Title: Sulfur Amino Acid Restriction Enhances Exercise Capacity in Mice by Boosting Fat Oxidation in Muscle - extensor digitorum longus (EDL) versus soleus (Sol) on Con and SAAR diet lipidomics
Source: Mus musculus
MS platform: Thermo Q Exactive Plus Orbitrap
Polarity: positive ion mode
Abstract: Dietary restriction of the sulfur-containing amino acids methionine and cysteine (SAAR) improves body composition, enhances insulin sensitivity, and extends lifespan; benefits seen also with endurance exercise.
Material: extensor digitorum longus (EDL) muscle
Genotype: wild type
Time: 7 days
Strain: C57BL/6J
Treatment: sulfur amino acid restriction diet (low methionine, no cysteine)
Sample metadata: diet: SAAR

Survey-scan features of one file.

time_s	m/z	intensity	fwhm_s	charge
1015	920.755	4.0e5	24	1
1015	739.413	3.4e5	10	-
1015	642.604	3.2e5	11	1
1015	960.751	2.1e5	29	1
1017	341.305	7.1e5	13	1
1017	696.651	5.3e5	13	1
1017	721.718	4.1e5	10	1
1017	597.546	2.6e5	10	-
1017	264.268	2.1e5	8	-
1018	313.274	1.4e6	15	1
1018	628.551	1.2e6	11	1
1018	619.528	8.1e5	11	1
1018	670.611	7.0e5	10	1
1018	766.656	6.9e5	13	1
1018	735.734	5.2e5	10	1
1018	747.734	3.9e5	10	1
1018	746.609	3.2e5	8	1
1018	826.714	3.0e5	14	1
1018	749.751	2.5e5	8	-
1020	548.504	1.8e6	10	1
1020	850.714	7.9e5	15	1
1020	552.572	4.7e5	20	1
1020	690.567	4.1e5	18	1
1020	858.695	3.1e5	13	1
1020	974.948	2.7e5	42	-
1020	475.415	2.2e5	7	-
1021	535.545	7.2e5	18	1
1021	900.729	5.9e5	14	1
1021	581.551	4.3e5	10	1
1021	596.562	2.7e5	10	-
1022	946.771	3.4e5	24	1
1024	763.469	5.2e5	13	1
1024	645.544	3.2e5	11	1
1024	843.732	2.2e5	11	1
1025	792.671	6.8e5	13	1
1025	614.494	4.1e5	11	1
1025	856.724	3.1e5	8	-
1025	359.028	1.9e5	6	-
1027	724.645	5.3e5	10	1
1027	549.561	5.0e5	21	1
1027	605.551	4.3e5	10	1
1027	690.603	3.7e5	8	1
1027	710.629	3.6e5	11	1
1027	881.684	2.7e5	15	1
1027	682.599	2.3e5	6	-
1027	659.523	2.0e5	7	-
1027	299.062	1.9e5	6	-
1028	501.430	1.1e6	11	1
1028	670.577	8.1e5	10	1
1028	566.587	4.5e5	27	1
1028	788.750	3.3e5	80	-
1028	958.808	3.0e5	18	1
1028	592.509	2.9e5	20	1
1028	624.629	2.7e5	11	1
1028	846.293	2.2e5	7	1
1028	385.274	2.0e5	8	-
1029	668.655	2.9e5	11	-
1029	846.696	2.3e5	10	-
1031	926.745	7.1e5	14	1
1031	655.484	5.5e5	10	1
1031	680.655	2.0e5	10	-
1032	600.478	7.6e5	27	1
1032	586.462	6.4e5	13	1
1032	666.604	6.2e5	15	-
1032	728.584	3.6e5	11	1
1034	835.507	1.1e6	14	1
1034	618.618	1.0e6	10	1
1034	758.383	9.2e5	11	1
1034	795.629	3.8e5	10	1
1034	547.346	3.0e5	8	-
1034	747.470	2.7e5	8	-
1034	723.733	2.5e5	10	-
1034	995.912	2.5e5	11	1
1034	658.611	2.4e5	8	-
1034	621.629	2.2e5	10	-
1034	962.766	2.1e5	27	1
1034	628.588	2.1e5	13	-
1035	778.801	2.3e5	10	-
1036	736.645	5.5e5	21	1
1036	666.568	3.7e5	14	1
1036	708.613	3.6e5	10	1
1036	907.700	3.4e5	13	1
1036	300.232	2.4e5	8	-
1036	718.598	2.4e5	10	-
1036	672.593	2.1e5	14	-
1038	536.577	1.4e6	8	1
1038	750.661	9.7e5	13	1
1038	702.648	5.0e5	14	-
1038	623.681	3.6e5	10	-
1038	685.539	2.6e5	10	-
1038	818.833	2.2e5	11	1
1038	898.727	2.0e5	20	-
1038	269.226	1.9e5	34	-
1039	837.616	9.8e5	8	1
1039	762.660	7.3e5	17	1
1039	938.736	6.7e5	10	1
1039	922.771	4.9e5	22	1
1039	854.642	3.5e5	8	1
1039	571.355	2.3e5	8	-
1039	894.693	2.0e5	10	1
1039	888.911	1.9e5	14	1
1041	924.721	9.6e5	10	1
1041	910.705	4.4e5	10	1
1041	984.824	3.0e5	20	1
1041	954.731	2.8e5	8	1
1042	846.661	1.7e6	13	1
1042	852.729	1.2e6	14	1
1042	730.598	2.4e5	21	1
1043	692.583	1.3e6	13	1
1043	668.583	5.4e5	10	1
1043	830.664	4.4e5	10	1
1043	565.603	3.1e5	10	-
1043	904.906	3.0e5	78	-
1043	355.070	2.7e5	8	-
1045	574.462	6.4e5	29	1
1045	788.677	4.7e5	10	1
1045	734.630	2.5e5	7	-
1045	598.541	2.4e5	11	-
1045	890.745	2.3e5	15	1
1046	776.677	7.2e5	11	1
1046	948.787	5.5e5	22	1
1046	490.462	4.5e5	10	-
1046	860.678	2.6e5	18	1
1046	638.645	2.6e5	14	-
1046	790.689	2.6e5	6	-
1048	933.716	3.2e5	15	1
1048	670.541	3.0e5	10	-
1048	956.792	2.6e5	14	1
1048	905.909	2.1e5	80	-
1049	748.791	4.8e5	11	1
1049	836.734	4.4e5	25	1
1049	883.700	3.9e5	14	1
1049	948.822	2.9e5	13	1
1049	501.430	2.7e5	8	-
1049	568.567	2.2e5	29	-
1050	632.634	1.4e6	10	1
1050	313.274	5.5e5	13	-
1050	737.749	3.9e5	10	-
1052	819.738	1.3e6	129	-
1052	960.823	8.1e5	15	1
1052	672.627	3.0e5	8	-
1052	751.765	2.4e5	7	-
1052	749.750	2.1e5	6	-
1053	623.368	1.8e6	8	1
1053	732.614	1.3e6	10	1
1053	590.494	1.1e6	28	1
1053	694.599	1.1e6	11	1
1053	738.505	4.9e5	8	1
1053	768.517	3.2e5	8	-
1053	701.413	3.1e5	7	-
1053	767.443	2.6e5	17	-
1053	583.566	2.6e5	7	-
1053	511.243	2.2e5	8	-
1053	625.577	2.0e5	13	-
1053	916.761	2.0e5	13	-
1055	682.430	7.2e5	8	1
1055	341.305	4.7e5	14	-
1055	974.839	3.8e5	14	1
1055	737.484	3.6e5	7	-
1055	912.766	3.4e5	22	1
1055	886.727	3.1e5	10	1
1055	343.055	3.0e5	8	-
1055	761.485	2.1e5	7	-
1055	786.709	2.1e5	125	-
1056	588.478	1.4e6	20	1
1056	271.242	1.2e6	36	1
1056	824.655	7.7e5	11	1
1056	580.603	5.9e5	17	1
1056	910.719	5.4e5	15	-
1056	563.576	5.2e5	20	1
1056	648.608	5.0e5	8	1
1056	726.661	4.6e5	10	1
1056	647.559	4.4e5	11	1
1056	816.755	2.4e5	96	1
1056	642.307	2.4e5	220	-
1056	651.685	2.2e5	43	-
1057	712.645	3.2e5	10	-
1057	869.722	2.2e5	14	1
1057	858.718	1.9e5	17	1
1059	986.839	1.1e6	14	1
1059	862.750	6.7e5	27	1
1059	494.530	2.3e5	6	-
1060	909.716	8.5e5	15	-
1060	720.613	6.4e5	11	1
1060	791.500	4.8e5	11	-
1060	355.070	3.1e5	8	-
1060	834.717	2.3e5	28	1
1060	359.028	1.9e5	7	-
1062	752.677	1.3e6	10	1
1062	764.676	8.4e5	18	1
1062	738.661	7.2e5	13	1
1062	838.750	5.8e5	20	1
1062	710.630	3.1e5	8	1
1062	696.687	2.4e5	10	-
1063	641.303	8.0e5	218	-
1063	577.592	5.0e5	25	1
1063	766.693	4.9e5	10	1
1063	854.746	4.8e5	14	1
1063	652.660	3.9e5	8	1
1063	952.760	3.7e5	25	1
